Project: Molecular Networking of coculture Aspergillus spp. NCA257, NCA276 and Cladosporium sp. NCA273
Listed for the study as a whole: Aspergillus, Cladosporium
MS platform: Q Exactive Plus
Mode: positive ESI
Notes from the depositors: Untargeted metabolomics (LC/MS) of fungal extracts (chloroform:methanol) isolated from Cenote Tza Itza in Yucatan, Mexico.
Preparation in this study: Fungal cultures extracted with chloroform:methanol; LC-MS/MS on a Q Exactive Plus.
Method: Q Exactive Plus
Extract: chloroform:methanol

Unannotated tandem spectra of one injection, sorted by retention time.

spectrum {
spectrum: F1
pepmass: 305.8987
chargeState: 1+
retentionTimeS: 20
90.977 (262)
197.891 (140)
208.882 (57)
215.901 (131)
226.893 (128)
227.894 (29)
235.870 (77)
241.880 (30)
253.880 (999)
254.884 (91)
255.881 (129)
258.886 (60)
264.872 (32)
276.896 (38)
282.881 (27)
}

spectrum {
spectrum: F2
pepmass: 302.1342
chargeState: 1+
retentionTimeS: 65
70.040 (28)
73.028 (114)
89.059 (27)
180.887 (54)
190.871 (28)
206.887 (103)
208.883 (490)
224.898 (186)
226.893 (999)
254.886 (23)
280.868 (136)
}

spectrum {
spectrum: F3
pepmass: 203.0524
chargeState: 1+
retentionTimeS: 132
79.911 (18)
84.960 (74)
96.925 (31)
114.971 (20)
116.974 (21)
124.087 (24)
128.951 (225)
131.974 (18)
132.969 (21)
136.985 (26)
145.065 (25)
146.961 (143)
148.977 (30)
158.961 (28)
161.096 (25)
172.038 (22)
176.972 (28)
203.052 (999)
}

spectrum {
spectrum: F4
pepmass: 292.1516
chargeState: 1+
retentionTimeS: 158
54.055 (40)
56.905 (41)
90.977 (160)
130.085 (60)
196.804 (42)
226.895 (57)
240.911 (189)
292.151 (999)
}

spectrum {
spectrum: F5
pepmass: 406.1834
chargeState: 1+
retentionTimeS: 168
64.978 (100)
71.086 (18)
90.977 (105)
116.007 (20)
132.987 (19)
212.970 (20)
249.061 (28)
308.272 (18)
321.342 (21)
332.708 (19)
350.202 (20)
351.319 (22)
406.183 (999)
}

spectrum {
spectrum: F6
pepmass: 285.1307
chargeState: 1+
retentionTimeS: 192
73.065 (32)
81.070 (26)
90.976 (30)
130.065 (36)
176.143 (88)
177.091 (29)
181.086 (376)
207.102 (194)
223.096 (205)
225.112 (33)
249.111 (131)
252.114 (999)
253.117 (129)
254.112 (360)
267.095 (30)
267.122 (571)
268.125 (99)
285.130 (82)
}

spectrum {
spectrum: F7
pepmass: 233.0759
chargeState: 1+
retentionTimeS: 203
69.070 (28)
72.081 (32)
74.985 (25)
81.070 (49)
84.960 (37)
95.085 (32)
101.060 (48)
102.970 (32)
111.043 (35)
119.085 (31)
131.085 (30)
146.096 (32)
173.080 (26)
185.960 (25)
194.910 (38)
210.949 (28)
231.141 (37)
233.076 (999)
}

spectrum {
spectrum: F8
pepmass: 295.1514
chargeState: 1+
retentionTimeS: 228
58.066 (9)
59.050 (8)
69.070 (6)
80.948 (25)
81.070 (9)
87.044 (7)
90.977 (183)
96.925 (7)
109.101 (6)
120.081 (220)
121.084 (11)
158.964 (45)
191.106 (7)
221.117 (9)
222.129 (8)
253.883 (6)
293.172 (7)
295.151 (999)
}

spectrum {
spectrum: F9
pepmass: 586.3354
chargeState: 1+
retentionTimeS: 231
58.065 (28)
59.073 (41)
64.978 (81)
86.096 (34)
90.976 (21)
104.107 (829)
184.073 (999)
262.921 (20)
312.123 (29)
359.085 (21)
498.244 (103)
498.710 (20)
499.246 (31)
}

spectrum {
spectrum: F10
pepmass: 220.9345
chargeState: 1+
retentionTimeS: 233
58.065 (170)
90.977 (999)
119.049 (130)
161.096 (23)
163.039 (67)
163.075 (21)
178.122 (178)
}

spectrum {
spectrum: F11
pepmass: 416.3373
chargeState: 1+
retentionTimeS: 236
64.978 (381)
89.060 (22)
90.977 (250)
99.928 (20)
102.091 (195)
132.009 (16)
140.069 (17)
158.964 (32)
210.086 (35)
210.907 (25)
220.933 (26)
318.137 (18)
416.336 (999)
}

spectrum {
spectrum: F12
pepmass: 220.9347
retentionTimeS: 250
58.065 (97)
90.977 (999)
119.049 (86)
163.038 (29)
178.123 (168)
}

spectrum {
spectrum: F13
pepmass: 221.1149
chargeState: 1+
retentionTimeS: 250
58.065 (170)
90.977 (999)
119.049 (166)
163.039 (42)
163.075 (43)
178.122 (206)
221.115 (161)
}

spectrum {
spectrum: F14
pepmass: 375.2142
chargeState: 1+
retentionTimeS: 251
86.096 (7)
90.977 (102)
96.925 (12)
131.084 (6)
158.964 (11)
193.125 (5)
329.066 (10)
375.214 (999)
}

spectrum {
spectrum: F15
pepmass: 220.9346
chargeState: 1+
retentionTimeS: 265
58.065 (130)
82.945 (32)
90.977 (999)
119.049 (119)
137.060 (40)
163.039 (54)
172.060 (39)
178.123 (138)
}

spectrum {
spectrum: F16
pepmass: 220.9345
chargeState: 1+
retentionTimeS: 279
58.065 (147)
59.951 (42)
82.945 (52)
90.977 (999)
91.054 (33)
119.049 (141)
161.132 (35)
163.039 (47)
178.122 (173)
}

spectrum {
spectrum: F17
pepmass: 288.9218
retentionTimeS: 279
90.977 (999)
220.934 (172)
272.237 (129)
}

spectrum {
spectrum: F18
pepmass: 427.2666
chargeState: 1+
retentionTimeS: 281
55.993 (32)
64.977 (150)
90.977 (207)
109.100 (37)
184.074 (40)
234.855 (29)
243.019 (32)
275.998 (35)
297.222 (40)
425.251 (218)
427.266 (999)
}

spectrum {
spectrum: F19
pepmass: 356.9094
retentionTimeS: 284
60.088 (117)
64.978 (90)
73.028 (30)
78.049 (21)
90.977 (999)
96.919 (35)
111.081 (23)
177.089 (26)
189.111 (23)
194.899 (26)
220.934 (997)
269.136 (128)
288.922 (57)
322.272 (24)
355.185 (100)
}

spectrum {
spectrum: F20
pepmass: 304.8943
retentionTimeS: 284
72.081 (62)
90.977 (999)
178.086 (44)
226.892 (39)
253.880 (20)
286.253 (217)
287.255 (21)
303.157 (183)
}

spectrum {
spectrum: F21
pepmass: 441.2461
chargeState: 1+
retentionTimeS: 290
59.049 (39)
90.977 (611)
144.102 (250)
156.039 (119)
158.964 (170)
169.047 (220)
183.063 (40)
184.073 (45)
217.080 (75)
226.117 (37)
239.126 (37)
269.135 (999)
270.139 (107)
295.150 (90)
297.130 (266)
323.146 (217)
324.150 (37)
353.155 (87)
}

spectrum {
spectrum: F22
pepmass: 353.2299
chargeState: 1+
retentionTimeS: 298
59.940 (33)
59.943 (105)
64.978 (24)
80.948 (238)
81.069 (22)
82.945 (27)
90.977 (349)
96.925 (20)
158.964 (96)
208.093 (21)
217.081 (16)
351.212 (42)
353.229 (999)
}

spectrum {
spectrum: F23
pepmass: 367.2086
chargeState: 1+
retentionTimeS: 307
90.977 (398)
108.018 (360)
121.026 (999)
126.052 (546)
152.081 (145)
191.104 (331)
203.052 (148)
221.115 (269)
223.093 (360)
240.232 (191)
249.109 (318)
262.214 (327)
263.217 (142)
293.135 (516)
307.271 (471)
308.274 (272)
365.104 (145)
365.278 (201)
}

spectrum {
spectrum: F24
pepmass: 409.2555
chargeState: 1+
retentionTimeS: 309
60.069 (23)
60.071 (95)
64.978 (158)
80.948 (28)
90.977 (101)
109.101 (29)
133.062 (19)
155.010 (43)
167.053 (19)
179.136 (20)
307.782 (23)
377.258 (20)
407.240 (214)
409.256 (999)
}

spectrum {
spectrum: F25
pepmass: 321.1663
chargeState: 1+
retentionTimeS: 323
60.013 (44)
64.977 (33)
90.976 (18)
184.889 (301)
185.888 (25)
301.272 (174)
302.275 (12)
319.282 (501)
321.167 (999)
}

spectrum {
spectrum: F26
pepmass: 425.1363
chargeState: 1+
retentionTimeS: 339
59.966 (53)
59.969 (133)
64.977 (72)
73.028 (34)
89.060 (120)
90.977 (999)
101.060 (37)
133.086 (36)
171.138 (344)
184.073 (98)
195.099 (98)
220.934 (760)
251.126 (39)
281.135 (290)
288.921 (98)
355.183 (31)
357.201 (46)
423.235 (309)
}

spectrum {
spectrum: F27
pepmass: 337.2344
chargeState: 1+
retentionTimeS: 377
62.060 (94)
64.978 (620)
67.054 (23)
69.070 (23)
81.070 (25)
90.977 (32)
95.085 (24)
149.132 (19)
184.889 (24)
196.133 (32)
200.952 (20)
214.143 (35)
248.140 (22)
261.185 (32)
320.258 (45)
335.218 (122)
335.258 (21)
337.234 (999)
}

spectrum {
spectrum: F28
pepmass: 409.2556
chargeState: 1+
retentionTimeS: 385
60.005 (54)
71.086 (47)
90.977 (65)
96.018 (115)
108.081 (363)
113.021 (64)
155.010 (71)
156.039 (102)
169.047 (262)
183.063 (71)
225.109 (82)
280.164 (188)
321.167 (999)
322.170 (182)
335.182 (370)
336.186 (48)
340.192 (89)
409.256 (359)
}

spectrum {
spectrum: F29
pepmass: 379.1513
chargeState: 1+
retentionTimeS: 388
59.049 (132)
59.967 (148)
69.070 (43)
81.070 (23)
85.065 (100)
90.976 (174)
95.086 (22)
106.950 (29)
107.967 (40)
119.049 (999)
120.052 (50)
158.964 (30)
234.073 (104)
264.156 (38)
311.124 (38)
337.177 (108)
349.986 (23)
379.151 (40)
}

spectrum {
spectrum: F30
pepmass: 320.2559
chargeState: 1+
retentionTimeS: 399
57.062 (12)
57.070 (13)
58.928 (12)
60.018 (36)
60.021 (24)
63.910 (14)
64.977 (70)
88.973 (12)
89.060 (21)
90.977 (23)
157.010 (16)
180.077 (12)
184.889 (537)
185.890 (15)
198.951 (12)
239.087 (21)
318.279 (68)
320.256 (999)
}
